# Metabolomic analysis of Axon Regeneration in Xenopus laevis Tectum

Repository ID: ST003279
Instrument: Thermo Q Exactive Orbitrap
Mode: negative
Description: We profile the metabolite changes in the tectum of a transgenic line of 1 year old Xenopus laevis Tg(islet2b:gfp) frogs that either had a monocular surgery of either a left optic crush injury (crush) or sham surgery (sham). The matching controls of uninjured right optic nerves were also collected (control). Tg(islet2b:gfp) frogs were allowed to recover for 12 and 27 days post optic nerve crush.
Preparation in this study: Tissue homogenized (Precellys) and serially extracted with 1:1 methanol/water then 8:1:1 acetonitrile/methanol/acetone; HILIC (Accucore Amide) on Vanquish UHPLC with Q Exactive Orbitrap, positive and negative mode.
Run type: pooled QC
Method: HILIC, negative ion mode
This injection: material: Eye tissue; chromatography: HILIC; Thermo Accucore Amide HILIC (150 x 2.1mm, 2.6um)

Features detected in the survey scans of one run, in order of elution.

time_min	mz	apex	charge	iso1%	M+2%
8.00	232.9147	1.1e3	-	-	-
8.00	310.9315	1.0e3	-	-	-
8.00	181.9758	1.0e3	-	-	-
8.00	400.9098	9.9e2	-	-	-
8.00	258.0466	9.5e2	-	-	-
8.00	184.8860	9.3e2	-	-	-
8.00	374.9069	9.0e2	-	-	-
8.00	247.8903	8.6e2	-	-	-
8.00	196.0723	8.4e2	-	-	-
8.00	157.0111	8.1e2	-	-	-
8.00	140.9118	7.7e2	-	-	-
8.00	220.8709	7.6e2	-	-	-
8.00	322.8933	7.5e2	-	-	-
8.00	174.8643	7.3e2	-	-	-
8.00	398.9512	6.9e2	-	-	-
8.00	322.9047	6.6e2	-	-	-
8.00	120.9269	5.3e2	-	-	-
8.00	142.9089	5.1e2	-	-	-
8.00	117.0182	4.3e2	-	-	-
8.02	218.0933	5.5e3	-	-	-
8.02	174.9554	5.3e3	-	-	-
8.02	154.9179	3.5e3	-	-	-
8.02	242.9435	2.1e3	-	-	-
8.02	168.8355	1.5e3	-	-	-
8.02	205.8393	1.3e3	-	-	-
8.02	207.8364	1.2e3	-	-	-
8.02	235.9261	7.2e2	-	-	-
8.02	144.9909	6.7e2	-	-	-
8.02	210.9312	6.6e2	-	-	-
8.02	87.7253	5.4e2	-	-	-
8.05	87.7296	5.3e2	-	-	-
8.07	102.9557	1.9e4	-	-	-
8.07	82.9707	1.8e4	-	-	-
8.07	180.9724	1.7e4	-	-	-
8.07	105.0182	1.4e4	-	-	-
8.07	92.0058	1.2e4	-	-	-
8.07	96.9589	1.0e4	-	-	-
8.07	92.9268	5.6e3	-	-	-
8.07	93.0067	4.6e3	-	-	-
8.07	107.9927	3.6e3	-	-	-
